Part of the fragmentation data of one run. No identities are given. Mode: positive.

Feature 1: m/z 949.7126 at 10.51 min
peak_list <- data.frame(mass = c(949.7134, 932.7037, 931.6968, 863.6284, 862.6267, 861.6182, 859.6108, 837.6178, 821.6238, 820.6260, 819.5932, 766.5720, 709.4948, 696.4872, 669.4669, 654.4745, 653.4693, 637.4785, 635.4604, 541.3885, 417.2590, 335.2172),
  h = c(100, 52, 69, 18, 56, 98, 22, 24, 44, 59, 18, 23, 40, 30, 22, 19, 22, 38, 23, 21, 18, 38))

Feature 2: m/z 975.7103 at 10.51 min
peak_list <- data.frame(mass = c(975.7234, 816.6006, 815.6049, 804.5995, 803.6003, 802.5834, 801.5851, 784.5674, 783.5774, 713.5093, 699.4816, 686.4769, 685.4678, 674.4653, 673.4642, 662.4601, 661.4662, 649.4634, 631.4465, 489.3564, 461.3593, 377.2643),
  h = c(21, 19, 46, 20, 49, 27, 59, 20, 36, 22, 23, 22, 62, 31, 100, 20, 56, 45, 32, 27, 28, 21))

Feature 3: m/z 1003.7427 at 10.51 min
peak_list <- data.frame(mass = c(1003.7444, 970.7310, 874.6264, 873.6035, 844.6434, 841.6022, 829.6102, 783.6120, 739.5185, 715.5203, 711.4689, 702.5144, 701.5024, 690.4860, 687.4656, 577.4028, 489.3925, 477.3129, 389.2271, 375.2509, 342.3734, 240.0623),
  h = c(100, 15, 14, 19, 14, 15, 14, 13, 12, 13, 16, 14, 14, 13, 17, 12, 15, 13, 14, 15, 46, 19))

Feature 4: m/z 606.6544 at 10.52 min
peak_list <- data.frame(mass = c(606.6527, 604.6815, 604.6364, 590.6602, 588.5992, 356.3883, 353.3988, 352.3943, 340.3928, 338.3852, 324.3406, 300.3015, 297.3312, 296.3419, 294.2123, 284.3283, 282.3134, 280.2963, 268.2709, 267.2681, 133.1067, 109.1074),
  h = c(100, 7, 5, 7, 2, 3, 3, 4, 5, 3, 4, 3, 3, 7, 3, 7, 4, 2, 4, 7, 2, 2))

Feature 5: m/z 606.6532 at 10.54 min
peak_list <- data.frame(mass = c(606.6553, 604.6695, 604.6129, 590.6639, 548.6298, 356.3879, 353.4084, 352.3888, 340.3972, 338.3704, 329.2427, 324.3380, 323.3357, 300.3207, 296.3290, 294.3141, 285.3179, 282.3126, 267.2654, 164.0774, 130.1548, 118.1188),
  h = c(100, 8, 3, 3, 3, 3, 3, 5, 3, 3, 3, 4, 4, 3, 4, 3, 2, 4, 9, 2, 2, 3))

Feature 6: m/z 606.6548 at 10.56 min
peak_list <- data.frame(mass = c(606.6570, 604.6598, 603.4226, 591.6624, 590.6728, 574.5905, 356.3940, 352.4006, 340.3910, 333.2159, 328.3546, 323.3307, 310.3414, 296.3538, 296.3245, 286.3082, 284.3329, 282.3135, 268.2703, 267.2645, 256.3028, 177.1217),
  h = c(100, 5, 5, 2, 3, 3, 4, 8, 5, 3, 4, 12, 5, 2, 8, 3, 2, 5, 3, 7, 2, 3))

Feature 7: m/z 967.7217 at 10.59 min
peak_list <- data.frame(mass = c(967.7292, 881.6355, 880.6349, 879.6295, 861.5995, 837.5926, 796.5895, 795.5892, 766.6210, 753.5223, 726.5045, 725.4962, 713.4943, 708.4907, 655.4849, 653.4778, 624.3994, 599.3796, 485.3640, 473.2970, 265.1396, 253.0714),
  h = c(69, 20, 49, 100, 15, 15, 21, 24, 19, 23, 23, 52, 16, 25, 15, 26, 17, 14, 16, 17, 16, 18))

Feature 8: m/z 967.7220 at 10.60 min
peak_list <- data.frame(mass = c(967.7211, 949.7118, 881.6363, 880.6404, 879.6335, 795.5742, 766.6139, 726.4974, 725.5001, 712.4919, 708.4894, 707.4793, 624.3954, 613.4401, 560.3627, 557.3818, 529.3481, 485.3572, 473.2907, 449.2487, 335.2199, 251.1288),
  h = c(47, 15, 22, 66, 100, 15, 14, 15, 25, 17, 14, 20, 15, 14, 15, 15, 14, 32, 15, 15, 17, 13))

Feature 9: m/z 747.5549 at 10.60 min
peak_list <- data.frame(mass = c(747.5510, 619.4301, 618.4198, 617.4166, 576.4161, 506.3353, 505.3225, 492.3213, 435.3100, 434.3111, 433.3077, 207.0970),
  h = c(25, 5, 19, 56, 4, 6, 7, 14, 4, 29, 100, 5))

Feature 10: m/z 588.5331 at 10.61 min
peak_list <- data.frame(mass = c(588.5369, 585.6059, 585.3325, 519.2546, 340.3912, 339.3759, 296.3326, 284.3410, 219.1808, 213.0759, 183.0998, 169.0872),
  h = c(100, 5, 5, 4, 15, 4, 5, 9, 4, 5, 6, 5))

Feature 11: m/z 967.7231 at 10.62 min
peak_list <- data.frame(mass = c(967.7238, 949.7128, 881.6382, 880.6362, 879.6339, 795.5850, 766.6036, 725.4979, 712.4964, 708.4910, 613.4071, 600.4028, 573.3758, 560.3681, 557.3872, 485.3593, 473.2861, 449.2538, 401.2644, 365.2303, 335.2183, 253.0688),
  h = c(64, 28, 24, 59, 100, 25, 20, 35, 20, 19, 26, 22, 25, 24, 21, 38, 18, 22, 25, 19, 27, 20))

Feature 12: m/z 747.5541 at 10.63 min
peak_list <- data.frame(mass = c(747.5567, 619.4247, 618.4235, 617.4185, 599.4075, 505.3323, 434.3122, 433.3072, 207.0990),
  h = c(22, 5, 26, 73, 5, 4, 31, 100, 11))

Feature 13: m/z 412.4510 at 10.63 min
peak_list <- data.frame(mass = c(410.4720, 357.3907, 356.3877, 342.3924, 340.3947, 339.3762, 338.3745, 301.3276, 300.3268, 284.3306, 282.3039, 254.2835, 143.1585),
  h = c(36, 32, 100, 6, 7, 10, 18, 5, 25, 24, 10, 10, 4))

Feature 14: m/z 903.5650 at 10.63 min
peak_list <- data.frame(mass = c(903.5665, 887.5685, 886.5598, 885.5537, 703.3485, 635.2827, 608.2866, 607.2870, 606.2831, 593.2758, 575.2678, 548.2769, 547.2690, 521.2511, 520.2485, 519.2379, 515.2400, 505.2267, 493.2567, 492.2517, 461.2307, 460.2271),
  h = c(89, 9, 24, 12, 8, 15, 11, 37, 96, 17, 11, 17, 9, 40, 100, 32, 7, 15, 10, 23, 14, 28))

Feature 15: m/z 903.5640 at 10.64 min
peak_list <- data.frame(mass = c(903.5651, 887.5654, 886.5577, 885.5441, 636.2921, 635.2856, 607.2874, 606.2820, 593.2761, 575.2653, 548.2755, 547.2662, 533.2540, 521.2510, 520.2457, 519.2372, 515.2437, 505.2204, 493.2522, 492.2505, 461.2281, 460.2251),
  h = c(90, 11, 18, 12, 8, 16, 32, 78, 12, 13, 20, 9, 9, 25, 100, 34, 9, 11, 13, 23, 13, 23))

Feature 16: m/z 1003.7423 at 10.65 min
peak_list <- data.frame(mass = c(1003.7483, 874.6116, 873.6059, 857.6478, 855.5867, 845.6370, 844.6395, 843.6400, 839.6003, 729.4952, 728.5170, 727.5132, 714.5117, 713.4962, 711.5266, 701.4907, 699.4872, 689.4940, 671.4875, 657.4773, 601.4174, 529.3812),
  h = c(100, 35, 55, 23, 18, 13, 14, 36, 17, 18, 21, 25, 26, 47, 14, 26, 13, 20, 13, 13, 14, 23))

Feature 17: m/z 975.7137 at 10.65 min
peak_list <- data.frame(mass = c(975.7123, 973.7621, 859.6219, 843.6339, 841.6217, 742.6106, 713.4979, 688.4909, 673.4724, 633.3956, 549.3804, 533.3760, 461.3606, 449.2886, 377.2651, 353.1564, 337.1638, 265.1413, 253.0717, 240.0611, 195.0651, 181.0486),
  h = c(100, 46, 41, 64, 45, 33, 55, 31, 37, 32, 41, 35, 99, 53, 73, 67, 31, 33, 47, 45, 32, 61))

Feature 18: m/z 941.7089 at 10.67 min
peak_list <- data.frame(mass = c(941.7043, 923.6978, 855.6218, 854.6209, 853.6146, 836.6083, 835.6058, 767.5370, 766.5316, 765.5311, 753.5311, 740.5922, 713.4973, 701.4970, 684.4901, 683.4865, 629.4744, 611.4647, 541.3846, 461.3546, 335.2211, 317.2093),
  h = c(22, 11, 22, 52, 100, 28, 39, 10, 27, 55, 9, 12, 11, 24, 11, 10, 16, 8, 14, 10, 17, 9))

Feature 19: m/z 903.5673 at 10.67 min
peak_list <- data.frame(mass = c(903.5623, 887.5679, 886.5552, 885.5462, 635.2844, 608.2883, 607.2774, 606.2824, 593.2798, 575.2637, 549.2772, 548.2806, 522.2469, 521.2501, 520.2427, 519.2362, 506.2316, 505.2073, 493.2556, 492.2471, 461.2262, 460.2290),
  h = c(62, 9, 13, 8, 24, 8, 25, 99, 10, 14, 9, 22, 17, 41, 100, 33, 9, 8, 19, 25, 13, 23))

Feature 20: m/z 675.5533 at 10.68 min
peak_list <- data.frame(mass = c(675.5540, 673.6765, 565.6262, 457.3843, 396.4135, 356.3872, 340.3788, 338.3725, 272.2400, 165.1266, 153.0921, 95.0894),
  h = c(100, 4, 3, 3, 3, 20, 3, 4, 4, 4, 4, 3))

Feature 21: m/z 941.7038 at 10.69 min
peak_list <- data.frame(mass = c(941.7029, 923.6960, 855.6217, 854.6201, 853.6154, 837.6132, 836.6052, 835.6036, 766.5325, 765.5263, 753.5266, 740.5901, 713.4927, 702.5001, 701.4957, 684.4936, 683.4840, 629.4733, 541.3856, 461.3586, 335.2178, 317.2056),
  h = c(22, 15, 17, 59, 100, 10, 26, 48, 28, 52, 12, 13, 14, 12, 29, 13, 12, 16, 17, 12, 18, 10))

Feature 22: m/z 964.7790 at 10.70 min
peak_list <- data.frame(mass = c(880.6232, 879.6288, 862.6243, 861.6157, 839.5968, 838.5837, 837.5858, 819.5829, 791.5408, 749.4950, 727.5125, 726.4954, 725.4919, 686.4630, 685.4625, 667.4590, 597.3782, 525.3484, 335.2146, 313.2770, 261.2206, 109.1032),
  h = c(24, 100, 21, 47, 31, 20, 58, 26, 59, 21, 19, 27, 92, 27, 45, 19, 19, 31, 25, 19, 34, 20))

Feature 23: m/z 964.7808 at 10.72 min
peak_list <- data.frame(mass = c(949.7159, 880.6374, 879.6313, 862.6158, 861.6154, 839.6088, 837.6037, 792.5636, 791.5378, 767.5426, 766.6069, 749.5211, 727.5104, 725.4926, 709.4985, 707.4836, 685.4644, 655.4901, 597.3817, 567.3970, 487.3770, 335.2190),
  h = c(29, 51, 100, 15, 55, 29, 21, 16, 37, 15, 23, 17, 51, 66, 20, 14, 23, 25, 19, 16, 24, 38))

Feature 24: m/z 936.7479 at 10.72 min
peak_list <- data.frame(mass = c(923.6962, 853.6130, 835.5975, 765.5237, 755.5712, 740.5881, 724.5164, 713.4911, 701.4960, 683.4819, 671.4888, 641.4776, 629.4730, 611.4590, 533.3740, 461.3576, 377.2665, 335.2184, 317.2094, 313.2720, 247.1346, 181.0471),
  h = c(20, 100, 27, 33, 17, 29, 13, 15, 42, 23, 19, 16, 31, 17, 13, 38, 14, 22, 13, 13, 15, 19))

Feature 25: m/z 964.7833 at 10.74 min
peak_list <- data.frame(mass = c(949.7165, 880.6396, 879.6356, 861.6299, 839.6006, 791.5476, 768.5503, 767.5495, 766.6055, 750.5411, 749.5367, 739.5214, 727.5132, 725.4962, 709.5078, 697.5112, 685.4672, 667.4606, 655.4913, 487.3794, 335.2182, 317.2112),
  h = c(29, 55, 100, 41, 22, 32, 23, 40, 29, 21, 21, 25, 61, 33, 22, 21, 22, 22, 24, 25, 46, 31))

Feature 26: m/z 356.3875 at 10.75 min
peak_list <- data.frame(mass = c(356.3895, 354.4101, 354.2542, 338.3742, 336.3456, 233.1018, 226.2507, 118.1279),
  h = c(10, 100, 4, 6, 5, 4, 8, 6))

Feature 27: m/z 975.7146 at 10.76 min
peak_list <- data.frame(mass = c(975.7103, 859.6347, 804.6064, 803.6027, 742.6041, 729.4951, 727.4774, 662.4693, 661.4667, 577.3885, 561.3721, 549.3726, 533.3817, 477.3551, 461.3595, 449.2868, 377.2671, 353.1554, 265.1429, 253.0654, 240.0604, 181.0468),
  h = c(64, 39, 41, 100, 30, 53, 37, 29, 73, 27, 27, 38, 28, 33, 59, 35, 38, 30, 33, 44, 39, 37))

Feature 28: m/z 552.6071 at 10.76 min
peak_list <- data.frame(mass = c(552.6045, 550.6249, 549.6330, 535.5987, 534.6035, 504.0832, 398.3285, 357.3946, 356.3862, 340.3983, 338.3805, 310.3573, 300.3253, 298.3436, 298.3064, 297.3401, 296.3346, 284.3117, 272.2976, 267.2639, 254.2920, 224.1989),
  h = c(93, 100, 4, 5, 10, 5, 5, 11, 28, 6, 10, 6, 16, 7, 4, 17, 49, 5, 11, 20, 5, 5))

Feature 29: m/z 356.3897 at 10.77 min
peak_list <- data.frame(mass = c(356.3853, 354.4087, 354.3348, 338.3757, 310.3474, 283.3229, 269.3014, 234.1780, 226.2536, 202.2216, 177.1008, 160.1675, 123.1164, 117.0712),
  h = c(14, 100, 5, 7, 5, 6, 5, 4, 5, 4, 5, 4, 4, 5))

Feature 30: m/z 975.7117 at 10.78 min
peak_list <- data.frame(mass = c(975.7075, 859.6199, 805.6216, 804.6070, 803.6030, 785.5923, 745.4830, 729.4911, 727.4814, 662.4691, 661.4666, 643.4521, 631.4539, 561.3768, 533.3834, 501.3561, 461.3583, 449.2881, 436.2813, 377.2677, 240.0599, 181.0473),
  h = c(43, 16, 14, 42, 100, 16, 22, 32, 14, 23, 52, 14, 15, 21, 16, 14, 29, 14, 14, 27, 15, 16))

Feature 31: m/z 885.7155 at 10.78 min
peak_list <- data.frame(mass = c(885.7220, 868.7122, 867.7007, 799.6283, 798.6360, 797.6248, 746.5861, 745.5892, 632.4985, 611.4626, 574.5008, 573.4770, 533.3856, 462.3669, 461.3588, 449.2874, 436.2873, 377.2567, 335.2170, 317.2118, 253.0683, 240.0640),
  h = c(57, 28, 34, 16, 40, 100, 17, 25, 14, 13, 14, 28, 21, 38, 50, 19, 16, 16, 49, 34, 21, 23))

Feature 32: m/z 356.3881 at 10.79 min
peak_list <- data.frame(mass = c(354.4120, 310.3412, 272.2936, 257.0960),
  h = c(100, 15, 5, 4))

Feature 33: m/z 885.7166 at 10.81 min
peak_list <- data.frame(mass = c(885.7134, 869.7064, 868.7154, 867.7031, 799.6263, 798.6326, 797.6321, 771.6354, 715.6033, 645.4982, 629.4822, 573.4906, 533.3771, 489.3618, 461.3615, 450.2863, 436.2905, 377.2610, 336.2227, 335.2183, 253.0699, 240.0602),
  h = c(77, 14, 39, 55, 25, 66, 100, 13, 13, 15, 25, 21, 13, 14, 68, 15, 14, 26, 14, 46, 19, 27))

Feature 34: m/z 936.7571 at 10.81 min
peak_list <- data.frame(mass = c(853.6176, 813.5856, 808.6144, 807.6035, 795.5792, 741.4942, 725.4955, 713.4938, 701.4999, 683.4880, 673.4650, 661.4653, 645.4655, 643.4516, 629.4861, 611.4650, 501.3563, 467.3719, 461.3568, 335.2154, 173.1219, 121.1028),
  h = c(51, 100, 14, 13, 53, 16, 92, 17, 22, 14, 24, 42, 18, 14, 14, 14, 20, 14, 12, 23, 11, 15))

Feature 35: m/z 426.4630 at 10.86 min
peak_list <- data.frame(mass = c(424.4830, 424.3898, 382.2473, 368.3826, 301.3304, 300.3212, 284.3302, 272.2937, 256.2965, 254.2814, 144.1058),
  h = c(100, 4, 5, 7, 8, 37, 7, 34, 10, 10, 4))

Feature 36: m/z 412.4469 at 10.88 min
peak_list <- data.frame(mass = c(410.4654, 395.4460, 366.4044, 358.3918, 357.3899, 356.3825, 353.3875, 353.1908, 338.3816, 326.3694, 325.3473, 324.3742, 302.3210, 301.3347, 300.3224, 296.3251, 282.3168, 272.2864, 258.2747, 254.2690, 128.1444),
  h = c(13, 6, 4, 6, 17, 100, 5, 6, 13, 6, 4, 4, 5, 10, 52, 10, 5, 12, 5, 5, 5))

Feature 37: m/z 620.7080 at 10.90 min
peak_list <- data.frame(mass = c(620.7044, 618.6902, 618.6503, 604.6490, 558.0197, 540.0104, 445.2814, 413.9730, 352.3533, 340.3963, 339.3854, 336.9450, 312.3622, 301.3273, 300.3250, 296.3079, 294.2828, 282.3160, 282.2747, 204.9741, 121.1095, 109.1028),
  h = c(100, 3, 2, 2, 2, 2, 1, 2, 2, 2, 1, 2, 2, 3, 25, 2, 2, 5, 2, 1, 2, 1))

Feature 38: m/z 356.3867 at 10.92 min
peak_list <- data.frame(mass = c(356.3879, 354.4073, 310.3458, 301.3275, 300.3244, 282.3117),
  h = c(5, 28, 8, 21, 100, 9))

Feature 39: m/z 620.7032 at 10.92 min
peak_list <- data.frame(mass = c(620.7032, 618.6889, 604.6378, 540.0069, 477.9812, 393.9802, 366.3659, 340.3921, 313.3573, 312.3600, 301.3244, 300.3242, 284.3333, 283.2564, 282.3147, 125.0579),
  h = c(100, 5, 2, 4, 2, 1, 2, 1, 2, 3, 3, 35, 3, 2, 4, 2))

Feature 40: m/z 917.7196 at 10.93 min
peak_list <- data.frame(mass = c(917.7191, 915.6843, 913.7494, 827.6144, 787.6036, 785.6304, 759.6014, 757.5845, 745.6071, 672.4811, 657.4240, 638.4781, 637.4770, 619.4295, 599.5123, 489.3508, 461.3611, 449.2908, 365.2253, 319.2221, 317.2075, 303.2231),
  h = c(100, 5, 7, 5, 6, 6, 7, 10, 8, 5, 8, 9, 23, 5, 7, 9, 6, 5, 5, 25, 14, 6))

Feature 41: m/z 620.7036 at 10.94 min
peak_list <- data.frame(mass = c(620.7028, 618.7076, 618.6466, 604.6389, 415.9791, 393.9668, 313.3732, 301.3273, 300.3263, 300.2680, 282.3158, 282.2770, 177.0248),
  h = c(100, 3, 2, 1, 1, 2, 1, 6, 27, 2, 2, 2, 1))

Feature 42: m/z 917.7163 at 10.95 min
peak_list <- data.frame(mass = c(917.7203, 915.7125, 771.5378, 757.5736, 745.5743, 684.4378, 637.4833, 621.4935, 619.4109, 617.4614, 573.4799, 433.3248, 418.2239, 353.1513, 349.2334, 335.2079, 319.2200, 318.2157, 317.2105, 265.1353, 240.0558, 95.0892),
  h = c(100, 11, 6, 7, 6, 5, 11, 11, 9, 5, 6, 5, 5, 7, 6, 7, 20, 6, 7, 6, 7, 5))

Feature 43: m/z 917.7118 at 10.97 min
peak_list <- data.frame(mass = c(917.7165, 915.7123, 786.5613, 757.5908, 715.5876, 671.3095, 639.4871, 638.4838, 637.4720, 629.4653, 621.4968, 521.3349, 505.3504, 475.2986, 449.2334, 433.3235, 422.2523, 353.1527, 319.2232, 317.2058, 253.0697, 181.0462),
  h = c(100, 8, 8, 11, 8, 7, 8, 17, 16, 7, 7, 8, 8, 10, 7, 10, 8, 7, 30, 11, 13, 12))

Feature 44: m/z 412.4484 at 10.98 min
peak_list <- data.frame(mass = c(412.4485, 410.4756, 410.4091, 376.1597, 356.3872, 356.3285, 338.3772, 301.3324, 300.3245, 282.3146, 277.2143, 273.0833, 272.2884, 254.2796, 231.9719, 190.0917, 156.9763, 137.0963),
  h = c(13, 35, 7, 5, 26, 10, 11, 22, 100, 18, 5, 5, 6, 8, 6, 7, 5, 9))

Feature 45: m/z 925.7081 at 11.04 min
peak_list <- data.frame(mass = c(925.7039, 909.7087, 908.7008, 907.6951, 839.6397, 838.6239, 837.6180, 797.6227, 796.6164, 795.6055, 785.5842, 756.5872, 755.5796, 685.4955, 672.4888, 669.4648, 629.4691, 613.4733, 461.3611, 335.2159, 319.2216, 317.2074),
  h = c(88, 12, 28, 42, 21, 58, 100, 14, 18, 12, 21, 13, 18, 25, 22, 17, 15, 17, 14, 23, 13, 12))

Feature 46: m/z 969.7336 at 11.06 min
peak_list <- data.frame(mass = c(969.7316, 951.7189, 903.7565, 882.6713, 881.6519, 839.6348, 809.5887, 808.6180, 807.6210, 769.5481, 766.5952, 655.4672, 643.4518, 573.3758, 529.3749, 501.3543, 486.3605, 445.2571, 401.2646, 335.2231, 207.0982, 181.0486),
  h = c(100, 19, 17, 15, 35, 18, 21, 20, 16, 15, 30, 18, 17, 37, 17, 22, 21, 15, 19, 17, 20, 15))

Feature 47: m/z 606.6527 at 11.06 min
peak_list <- data.frame(mass = c(606.6530, 604.6672, 604.5836, 591.6625, 590.6656, 538.3293, 388.2500, 356.3932, 354.4008, 352.3912, 352.3582, 328.3510, 323.3299, 300.3172, 298.3506, 297.3305, 296.3318, 284.3260, 282.3201, 267.2650, 101.0643, 99.0801),
  h = c(100, 10, 3, 4, 4, 3, 3, 3, 3, 4, 3, 6, 5, 4, 3, 3, 9, 4, 4, 5, 3, 3))

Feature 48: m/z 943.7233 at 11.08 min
peak_list <- data.frame(mass = c(943.7186, 925.7082, 878.7443, 877.7281, 856.6415, 855.6329, 841.6192, 813.6527, 813.5828, 799.6479, 785.6276, 753.5372, 741.5379, 701.4942, 689.4952, 684.4973, 631.4848, 549.3724, 529.3821, 489.3939, 461.3629, 181.0469),
  h = c(68, 27, 28, 42, 45, 100, 29, 37, 43, 25, 52, 28, 23, 29, 26, 27, 24, 22, 28, 30, 25, 35))

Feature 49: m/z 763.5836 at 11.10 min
peak_list <- data.frame(mass = c(676.4940, 675.4913, 523.3767, 452.3529, 451.3524, 424.3548, 411.3639, 393.3522, 337.2345, 335.2182, 318.2205, 317.2878, 299.2722, 247.1281, 207.1021, 191.0666, 189.1663, 185.1390, 177.1615, 175.1096, 147.1150, 95.0893),
  h = c(16, 25, 12, 17, 100, 7, 12, 8, 7, 24, 9, 7, 7, 26, 10, 13, 9, 7, 9, 7, 8, 9))

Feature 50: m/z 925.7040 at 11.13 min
peak_list <- data.frame(mass = c(925.7117, 923.6847, 907.6976, 906.6782, 905.6872, 839.6316, 838.6168, 837.6160, 836.6102, 835.6021, 799.6058, 798.5940, 797.5869, 796.5970, 785.5889, 672.4862, 629.4649, 614.4720, 611.4589, 501.3517, 335.2159, 317.2041),
  h = c(73, 39, 38, 18, 17, 16, 19, 74, 63, 85, 21, 38, 100, 18, 16, 18, 23, 17, 35, 18, 15, 34))

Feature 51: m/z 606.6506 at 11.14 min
peak_list <- data.frame(mass = c(606.6473, 604.6680, 604.2750, 591.6519, 590.6572, 357.3907, 354.3725, 353.3935, 352.3916, 328.3546, 324.3272, 323.3265, 300.3041, 297.3381, 296.3297, 284.3291, 283.3256, 282.3162, 267.2711, 243.1435),
  h = c(100, 11, 3, 5, 3, 4, 3, 3, 4, 4, 6, 8, 5, 4, 16, 9, 4, 13, 8, 3))

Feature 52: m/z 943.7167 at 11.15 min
peak_list <- data.frame(mass = c(943.7175, 925.7113, 857.6335, 856.6343, 855.6271, 837.6254, 771.5676, 702.4958, 701.4922, 684.4913, 683.4864, 671.4794, 629.4691, 600.3972, 549.3739, 462.3582, 461.3580, 449.2869, 377.2640, 253.0641, 240.0579, 181.0455),
  h = c(40, 16, 16, 54, 100, 11, 12, 12, 26, 12, 17, 12, 12, 13, 12, 10, 24, 14, 17, 12, 14, 16))

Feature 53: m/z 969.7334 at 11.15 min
peak_list <- data.frame(mass = c(969.7390, 952.7252, 881.6465, 841.6137, 840.6067, 839.5954, 821.6054, 766.6047, 727.5006, 697.4630, 686.4625, 685.4649, 668.4940, 667.4524, 656.4858, 655.4737, 573.3756, 525.3460, 487.3698, 485.3594, 207.0950, 181.0426),
  h = c(76, 13, 34, 27, 36, 70, 15, 17, 14, 13, 36, 100, 17, 21, 13, 19, 14, 22, 15, 15, 16, 14))

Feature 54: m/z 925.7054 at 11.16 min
peak_list <- data.frame(mass = c(925.7076, 923.6942, 908.7115, 907.6929, 906.6908, 905.6851, 837.6264, 836.6056, 835.6057, 799.6008, 798.5943, 797.5852, 796.6191, 795.5809, 670.4768, 641.4717, 613.4761, 611.4572, 571.3893, 461.3596, 335.2135, 317.2112),
  h = c(64, 35, 13, 16, 23, 27, 25, 29, 76, 16, 38, 100, 28, 18, 20, 19, 20, 20, 14, 14, 14, 24))

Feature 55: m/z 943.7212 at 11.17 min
peak_list <- data.frame(mass = c(943.7219, 925.7166, 857.6389, 856.6356, 855.6319, 837.6189, 771.5732, 742.6061, 702.5004, 701.4980, 684.4908, 683.4858, 671.4872, 629.4725, 600.3983, 461.3589, 449.2868, 377.2647, 335.2184, 253.0691, 240.0612, 181.0469),
  h = c(37, 15, 17, 55, 100, 14, 13, 13, 13, 23, 19, 21, 12, 11, 14, 31, 17, 21, 13, 11, 15, 16))

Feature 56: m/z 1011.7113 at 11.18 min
peak_list <- data.frame(mass = c(944.7314, 943.7258, 856.6352, 855.6265, 771.5742, 701.4871, 684.5003, 683.4847, 671.4805, 631.4887, 461.3593, 375.2469, 353.1638, 343.2160, 342.2080, 341.2043, 339.1876, 302.2103, 301.2102, 269.1127, 257.1048, 217.0784),
  h = c(18, 18, 29, 37, 17, 18, 17, 21, 29, 27, 20, 72, 19, 18, 17, 100, 67, 22, 90, 37, 22, 33))

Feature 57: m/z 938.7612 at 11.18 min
peak_list <- data.frame(mass = c(855.6379, 837.6224, 771.5809, 742.6066, 701.4978, 683.4821, 671.4832, 613.4167, 599.3913, 589.4052, 549.3750, 533.3809, 505.3492, 505.2787, 461.3589, 449.2848, 377.2686, 353.1544, 335.2206, 253.0692, 240.0619, 181.0475),
  h = c(100, 17, 20, 15, 38, 20, 20, 18, 17, 17, 19, 19, 17, 18, 44, 17, 23, 15, 15, 16, 23, 17))

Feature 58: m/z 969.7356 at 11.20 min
peak_list <- data.frame(mass = c(969.7332, 951.7307, 883.6592, 882.6496, 881.6356, 839.6037, 798.5923, 766.6049, 727.5106, 710.5049, 709.4979, 697.4930, 685.4543, 576.3989, 487.3675, 475.3043, 449.2539, 433.2596, 335.2174, 301.2131, 240.0572, 181.0467),
  h = c(72, 32, 33, 76, 100, 19, 19, 18, 49, 25, 35, 18, 19, 18, 35, 20, 18, 19, 20, 18, 21, 23))

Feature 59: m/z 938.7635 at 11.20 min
peak_list <- data.frame(mass = c(925.7041, 855.6338, 813.5948, 771.5882, 742.6080, 701.4890, 684.5317, 683.4973, 641.4647, 600.4026, 589.4077, 571.3837, 549.3726, 533.3753, 505.3408, 461.3559, 459.3403, 449.2855, 377.2638, 353.1583, 253.0664, 181.0453),
  h = c(25, 100, 19, 15, 18, 21, 17, 24, 16, 16, 16, 16, 17, 17, 18, 47, 17, 19, 41, 17, 22, 41))

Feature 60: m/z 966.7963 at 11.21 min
peak_list <- data.frame(mass = c(951.7247, 882.6520, 881.6478, 839.5938, 798.5864, 797.5956, 768.6215, 728.5023, 727.5116, 711.5159, 709.4805, 697.5087, 657.4857, 615.4315, 575.3872, 505.2972, 488.3769, 487.3761, 403.2782, 335.2242, 253.0621, 240.0554),
  h = c(47, 52, 100, 40, 23, 34, 30, 21, 62, 19, 46, 22, 21, 24, 19, 20, 26, 42, 32, 27, 20, 21))

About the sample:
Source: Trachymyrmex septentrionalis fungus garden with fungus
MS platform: maXis
This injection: material: fungus garden; method: C18 reverse phase, ESI positive, maXis Q-TOF; strain: JKS1884; extract: dichloromethane-methanol 2:1
Dataset: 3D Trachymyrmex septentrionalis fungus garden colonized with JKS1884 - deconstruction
